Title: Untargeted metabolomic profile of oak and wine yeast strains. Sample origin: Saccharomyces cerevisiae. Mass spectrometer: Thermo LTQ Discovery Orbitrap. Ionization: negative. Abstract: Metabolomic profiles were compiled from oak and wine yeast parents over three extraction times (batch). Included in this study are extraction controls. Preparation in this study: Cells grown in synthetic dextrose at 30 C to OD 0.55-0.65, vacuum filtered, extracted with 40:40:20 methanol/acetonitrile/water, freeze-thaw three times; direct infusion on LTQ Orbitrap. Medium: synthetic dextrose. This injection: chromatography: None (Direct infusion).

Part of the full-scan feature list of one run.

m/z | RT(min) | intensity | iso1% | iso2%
216.929 | 0.09 | 4.5e4 | - | -
178.973 | 0.09 | 4.5e4 | - | -
249.056 | 0.09 | 3.2e4 | - | -
111.009 | 0.10 | 3.4e5 | - | -
379.070 | 0.10 | 2.7e5 | - | -
285.010 | 0.10 | 1.7e5 | - | -
393.085 | 0.10 | 1.3e5 | - | -
118.943 | 0.10 | 1.2e5 | - | -
374.816 | 0.10 | 9.6e4 | - | -
378.073 | 0.10 | 7.3e4 | - | -
229.012 | 0.10 | 5.0e4 | - | -
129.020 | 0.10 | 4.7e4 | - | -
195.759 | 0.10 | 5.2e4 | - | -
358.842 | 0.10 | 5.2e4 | - | -
456.809 | 0.10 | 4.7e4 | - | -
218.915 | 0.10 | 3.8e4 | - | -
241.013 | 0.10 | 3.6e4 | - | -
317.162 | 0.10 | 2.5e4 | - | -
216.919 | 0.11 | 3.4e5 | - | -
259.023 | 0.11 | 1.5e5 | - | -
472.782 | 0.11 | 1.1e5 | - | -
426.027 | 0.11 | 6.3e4 | - | -
232.903 | 0.11 | 3.7e4 | - | -
96.961 | 0.12 | 1.5e7 | - | -
216.910 | 0.12 | 2.4e6 | - | -
336.860 | 0.12 | 2.1e5 | - | -
199.171 | 0.12 | 1.8e5 | - | -
218.906 | 0.12 | 1.8e5 | - | -
297.244 | 0.12 | 1.0e5 | - | -
132.997 | 0.12 | 9.1e4 | - | -
311.169 | 0.12 | 8.3e4 | - | -
338.856 | 0.12 | 5.5e4 | - | -
210.089 | 0.12 | 4.1e4 | - | -
98.956 | 0.13 | 7.1e5 | - | -
253.218 | 0.13 | 4.5e5 | 19 | -
196.924 | 0.13 | 3.7e5 | - | -
271.229 | 0.13 | 2.9e5 | 19 | -
91.041 | 0.13 | 1.5e5 | - | -
314.878 | 0.13 | 1.5e5 | - | -
59.014 | 0.13 | 1.4e5 | - | -
325.185 | 0.13 | 1.2e5 | - | -
272.089 | 0.13 | 1.1e5 | - | -
130.088 | 0.13 | 9.7e4 | - | -
265.012 | 0.13 | 7.6e4 | - | -
196.932 | 0.13 | 5.9e4 | - | -
156.928 | 0.13 | 5.8e4 | - | -
184.986 | 0.13 | 5.6e4 | - | -
313.239 | 0.13 | 4.6e4 | - | -
425.259 | 0.13 | 3.8e4 | - | -
313.045 | 0.13 | 3.7e4 | - | -
160.008 | 0.13 | 3.3e4 | - | -
72.994 | 0.13 | 2.3e4 | - | -
96.961 | 0.14 | 1.6e7 | - | -
194.928 | 0.14 | 4.8e6 | - | -
255.233 | 0.14 | 3.5e6 | 16 | 1
79.958 | 0.14 | 2.1e6 | - | -
227.202 | 0.14 | 1.7e6 | 12 | -
281.249 | 0.14 | 1.2e6 | 17 | -
299.260 | 0.14 | 3.4e5 | - | -
101.025 | 0.14 | 2.9e5 | - | -
171.140 | 0.14 | 2.7e5 | 10 | -
330.851 | 0.14 | 1.3e5 | - | -
98.965 | 0.14 | 1.2e5 | - | -
241.218 | 0.14 | 8.1e4 | - | -
269.213 | 0.14 | 7.2e4 | - | -
450.801 | 0.14 | 6.1e4 | - | -
339.201 | 0.14 | 6.0e4 | - | -
251.097 | 0.14 | 3.6e4 | - | -
292.896 | 0.14 | 3.4e4 | - | -
223.029 | 0.14 | 3.1e4 | - | -
217.910 | 0.14 | 2.9e4 | - | -
78.959 | 0.15 | 3.4e5 | - | -
143.047 | 0.15 | 1.1e5 | - | -
174.938 | 0.15 | 1.1e5 | - | -
234.879 | 0.15 | 1.0e5 | - | -
143.108 | 0.15 | 9.6e4 | - | -
97.960 | 0.15 | 9.1e4 | - | -
116.072 | 0.15 | 8.5e4 | - | -
87.009 | 0.15 | 7.1e4 | - | -
195.927 | 0.15 | 7.0e4 | - | -
269.249 | 0.15 | 6.3e4 | - | -
81.954 | 0.15 | 6.2e4 | - | -
266.959 | 0.15 | 4.7e4 | - | -
115.077 | 0.15 | 3.6e4 | - | -
254.079 | 0.15 | 2.9e4 | - | -
352.834 | 0.15 | 3.8e5 | - | -
404.045 | 0.15 | 2.1e5 | - | -
368.808 | 0.15 | 2.0e5 | - | -
488.756 | 0.15 | 1.1e5 | - | -
114.057 | 0.15 | 5.4e4 | - | -
354.829 | 0.15 | 4.4e4 | - | -
233.884 | 0.15 | 2.9e4 | - | -
232.884 | 0.16 | 2.1e6 | - | -
194.937 | 0.16 | 8.7e5 | - | -
254.866 | 0.16 | 1.7e5 | - | -
390.790 | 0.16 | 1.1e5 | - | -
117.037 | 0.16 | 8.3e4 | - | -
234.883 | 0.16 | 8.1e4 | - | -
300.263 | 0.16 | 7.5e4 | - | -
254.959 | 0.16 | 7.5e4 | - | -
118.981 | 0.16 | 7.3e4 | - | -
309.191 | 0.16 | 4.6e4 | - | -
191.020 | 0.16 | 4.1e4 | - | -
145.015 | 0.16 | 3.0e4 | - | -
277.024 | 0.17 | 9.2e5 | 5 | 4
232.893 | 0.17 | 2.6e5 | - | -
244.014 | 0.17 | 1.3e5 | - | -
88.041 | 0.17 | 9.9e4 | - | -
495.044 | 0.17 | 8.1e4 | - | -
243.030 | 0.17 | 7.5e4 | - | -
206.938 | 0.17 | 7.2e4 | - | -
280.986 | 0.17 | 6.6e4 | - | -
133.015 | 0.17 | 4.2e4 | - | -
485.957 | 0.17 | 4.1e4 | - | -
138.981 | 0.17 | 2.9e4 | - | -
128.036 | 0.18 | 3.5e5 | - | -
272.057 | 0.18 | 2.5e5 | - | -
168.991 | 0.18 | 1.2e5 | - | -
450.903 | 0.18 | 1.1e5 | - | -
224.948 | 0.18 | 8.7e4 | - | -
572.294 | 0.18 | 4.0e4 | - | -
321.064 | 0.19 | 1.6e5 | - | -
270.840 | 0.19 | 1.2e5 | - | -
434.930 | 0.19 | 1.1e5 | - | -
281.970 | 0.19 | 7.9e4 | - | -
406.765 | 0.19 | 5.9e4 | - | -
145.032 | 0.19 | 4.3e4 | - | -
115.004 | 0.19 | 3.4e4 | - | -
303.952 | 0.19 | 1.0e5 | - | -
335.080 | 0.19 | 8.9e4 | - | -
376.945 | 0.19 | 5.3e4 | - | -
243.039 | 0.19 | 3.9e4 | - | -
320.068 | 0.19 | 3.7e4 | - | -
134.917 | 0.20 | 1.5e5 | - | -
344.033 | 0.20 | 1.0e5 | - | -
108.997 | 0.20 | 9.5e4 | - | -
292.822 | 0.20 | 8.2e4 | - | -
276.848 | 0.20 | 6.5e4 | - | -
280.995 | 0.20 | 6.0e4 | - | -
302.968 | 0.20 | 6.0e4 | - | -
95.014 | 0.20 | 6.0e4 | - | -
310.013 | 0.20 | 5.6e4 | - | -
174.078 | 0.20 | 5.6e4 | - | -
555.155 | 0.20 | 4.8e4 | - | -
321.100 | 0.20 | 4.3e4 | - | -
483.033 | 0.20 | 2.7e4 | - | -
199.002 | 0.20 | 2.4e4 | - | -
146.046 | 0.21 | 2.1e6 | 5 | -
102.057 | 0.21 | 5.0e5 | - | -
132.031 | 0.21 | 4.5e5 | - | -
277.034 | 0.21 | 3.1e5 | - | -
174.089 | 0.21 | 2.9e5 | - | -
326.110 | 0.21 | 1.7e5 | - | -
314.980 | 0.21 | 1.6e5 | - | -
85.030 | 0.21 | 1.0e5 | - | -
354.153 | 0.21 | 9.0e4 | - | -
215.033 | 0.21 | 5.3e4 | - | -
178.973 | 0.21 | 5.3e4 | - | -
188.057 | 0.21 | 5.2e4 | - | -
129.020 | 0.21 | 3.7e4 | - | -
318.952 | 0.21 | 3.0e4 | - | -
367.106 | 0.22 | 2.0e6 | 11 | 2
145.062 | 0.22 | 1.3e6 | 6 | -
366.110 | 0.22 | 3.9e5 | - | -
131.083 | 0.22 | 3.7e5 | - | -
113.025 | 0.22 | 3.2e5 | - | -
184.002 | 0.22 | 2.8e5 | - | -
127.052 | 0.22 | 1.2e5 | - | -
183.018 | 0.22 | 9.0e4 | - | -
319.926 | 0.22 | 9.0e4 | - | -
115.041 | 0.22 | 8.3e4 | - | -
187.042 | 0.22 | 6.3e4 | - | -
194.947 | 0.22 | 6.0e4 | - | -
139.008 | 0.22 | 4.7e4 | - | -
277.074 | 0.22 | 4.5e4 | - | -
341.908 | 0.22 | 4.3e4 | - | -
247.064 | 0.23 | 1.5e5 | - | -
154.063 | 0.23 | 9.1e4 | - | -
157.032 | 0.23 | 3.5e4 | - | -
308.796 | 0.23 | 3.1e4 | - | -
357.882 | 0.23 | 2.3e4 | - | -
307.085 | 0.23 | 1.1e5 | - | -
228.920 | 0.23 | 5.1e4 | - | -
303.961 | 0.23 | 4.5e4 | - | -
325.933 | 0.23 | 3.1e4 | - | -
94.981 | 0.24 | 1.6e6 | - | -
359.120 | 0.24 | 5.6e5 | 10 | -
325.126 | 0.24 | 4.0e5 | 10 | -
71.014 | 0.24 | 2.0e5 | - | -
143.036 | 0.24 | 1.5e5 | - | -
156.991 | 0.24 | 1.1e5 | - | -
167.044 | 0.24 | 8.8e4 | - | -
118.052 | 0.24 | 8.6e4 | - | -
283.031 | 0.24 | 8.1e4 | - | -
104.036 | 0.24 | 6.8e4 | - | -
336.962 | 0.24 | 6.5e4 | - | -
298.115 | 0.24 | 5.7e4 | - | -
284.100 | 0.24 | 5.0e4 | - | -
281.980 | 0.24 | 4.6e4 | - | -
268.861 | 0.24 | 4.4e4 | - | -
318.942 | 0.24 | 3.5e4 | - | -
212.045 | 0.24 | 3.3e4 | - | -
161.046 | 0.25 | 1.6e5 | - | -
141.018 | 0.25 | 8.7e4 | - | -
89.025 | 0.26 | 3.8e5 | - | -
216.125 | 0.26 | 5.1e4 | - | -
256.855 | 0.26 | 5.1e4 | - | -
217.013 | 0.26 | 4.2e4 | - | -
66.086 | 0.26 | 2.3e4 | - | -
131.036 | 0.27 | 5.0e4 | - | -
138.028 | 0.27 | 4.0e4 | - | -
266.042 | 0.27 | 3.6e4 | - | -
238.901 | 0.27 | 2.8e4 | - | -
179.057 | 0.28 | 1.1e6 | 6 | -
119.036 | 0.28 | 1.8e5 | - | -
158.971 | 0.28 | 6.8e4 | - | -
305.941 | 0.28 | 5.4e4 | - | -
304.957 | 0.28 | 4.7e4 | - | -
216.956 | 0.28 | 4.1e4 | - | -
330.864 | 0.30 | 4.4e4 | - | -
156.945 | 0.30 | 4.4e4 | - | -
205.053 | 0.31 | 7.1e4 | - | -
252.887 | 0.31 | 5.6e4 | - | -
290.842 | 0.31 | 5.3e4 | - | -
236.862 | 0.32 | 2.7e5 | - | -
157.064 | 0.32 | 1.7e5 | - | -
115.017 | 0.32 | 1.3e5 | - | -
59.051 | 0.32 | 1.3e5 | - | -
281.108 | 0.32 | 8.6e4 | - | -
196.963 | 0.32 | 7.2e4 | - | -
238.860 | 0.32 | 5.9e4 | - | -
486.009 | 0.32 | 5.3e4 | - | -
783.027 | 0.32 | 4.1e4 | - | -
318.865 | 0.32 | 3.2e4 | - | -
420.801 | 0.32 | 2.9e4 | - | -
104.044 | 0.32 | 2.2e4 | - | -
159.007 | 0.33 | 1.7e5 | - | -
276.854 | 0.33 | 1.5e5 | - | -
150.948 | 0.33 | 6.1e4 | - | -
288.875 | 0.33 | 4.6e4 | - | -
699.853 | 0.33 | 3.4e4 | - | -
304.849 | 0.33 | 3.1e4 | - | -
91.040 | 0.33 | 2.6e4 | - | -
188.903 | 0.34 | 3.9e4 | - | -
399.803 | 0.34 | 2.9e4 | - | -
370.807 | 0.34 | 2.9e4 | - | -
318.122 | 0.34 | 2.8e4 | - | -
274.869 | 0.34 | 2.7e4 | - | -
270.849 | 0.36 | 1.1e5 | - | -
222.886 | 0.37 | 1.2e5 | - | -
404.826 | 0.37 | 4.4e4 | - | -
198.906 | 0.37 | 8.9e4 | - | -
358.800 | 0.37 | 7.6e4 | - | -
279.003 | 0.37 | 4.4e4 | - | -
132.937 | 0.37 | 4.3e4 | - | -
147.068 | 0.37 | 2.9e4 | - | -
320.844 | 0.38 | 1.2e5 | - | -
154.916 | 0.38 | 5.9e4 | - | -
230.950 | 0.38 | 5.5e4 | - | -
211.061 | 0.38 | 5.3e4 | - | -
486.009 | 0.40 | 4.6e4 | - | -
195.087 | 0.40 | 4.4e4 | - | -
219.068 | 0.40 | 2.7e4 | - | -
192.995 | 0.41 | 2.2e5 | - | -
318.901 | 0.41 | 1.1e5 | - | -
220.888 | 0.41 | 7.8e5 | - | -
160.950 | 0.41 | 3.2e5 | - | -
116.960 | 0.41 | 2.9e5 | - | -
173.105 | 0.41 | 1.7e5 | - | -
60.993 | 0.41 | 7.0e4 | - | -
344.824 | 0.41 | 4.3e4 | - | -
292.828 | 0.41 | 4.2e4 | - | -
173.958 | 0.41 | 3.0e4 | - | -
162.948 | 0.41 | 2.3e4 | - | -
342.826 | 0.42 | 1.8e5 | - | -
262.879 | 0.42 | 4.2e4 | - | -
332.853 | 0.43 | 8.9e4 | - | -
308.928 | 0.43 | 6.0e4 | - | -
66.086 | 0.43 | 2.8e4 | - | -
278.853 | 0.44 | 5.2e4 | - | -
376.814 | 0.44 | 4.2e4 | - | -
78.967 | 0.44 | 3.6e4 | - | -
254.875 | 0.45 | 1.6e5 | - | -
783.026 | 0.45 | 4.2e4 | - | -
235.041 | 0.45 | 3.6e4 | - | -
295.265 | 0.45 | 3.1e4 | - | -
216.005 | 0.45 | 2.9e4 | - | -
270.881 | 0.47 | 8.1e4 | - | -
354.832 | 0.47 | 6.5e4 | - | -
348.826 | 0.47 | 5.0e4 | - | -
196.822 | 0.47 | 2.9e4 | - | -
294.904 | 0.49 | 3.7e4 | - | -
195.763 | 0.50 | 3.9e4 | - | -
304.870 | 0.51 | 1.2e5 | - | -
248.870 | 0.51 | 2.9e4 | - | -
195.766 | 0.51 | 2.6e4 | - | -
326.852 | 0.52 | 2.3e5 | - | -
680.300 | 0.52 | 4.2e4 | - | -
328.850 | 0.52 | 3.7e4 | - | -
178.963 | 0.52 | 3.3e4 | - | -
302.891 | 0.53 | 4.4e4 | - | -
252.961 | 0.53 | 2.5e4 | - | -
360.839 | 0.54 | 4.8e4 | - | -
317.025 | 0.54 | 2.7e4 | - | -
250.907 | 0.56 | 3.7e4 | - | -
241.218 | 0.57 | 3.5e4 | - | -
438.817 | 0.57 | 3.3e4 | - | -
308.837 | 0.57 | 2.6e4 | - | -
195.750 | 0.58 | 3.0e4 | - | -
94.981 | 0.58 | 2.9e6 | - | -
282.252 | 0.58 | 4.5e4 | - | -
279.165 | 0.58 | 4.2e4 | - | -
216.005 | 0.58 | 3.5e4 | - | -
295.265 | 0.58 | 3.3e4 | - | -
143.108 | 0.59 | 3.8e4 | - | -
382.819 | 0.60 | 5.3e4 | - | -
300.905 | 0.60 | 3.6e4 | - | -
195.765 | 0.61 | 2.9e4 | - | -
116.963 | 0.62 | 3.1e4 | - | -
94.981 | 0.63 | 2.4e6 | - | -
66.086 | 0.64 | 2.2e4 | - | -
350.871 | 0.66 | 7.4e4 | - | -
699.871 | 0.66 | 4.3e4 | - | -
220.981 | 0.67 | 3.3e4 | - | -
76.970 | 0.67 | 9.9e5 | - | -
366.845 | 0.67 | 6.0e4 | - | -
198.906 | 0.68 | 2.4e4 | - | -
196.918 | 0.69 | 2.7e4 | - | -
680.305 | 0.71 | 4.0e4 | - | -
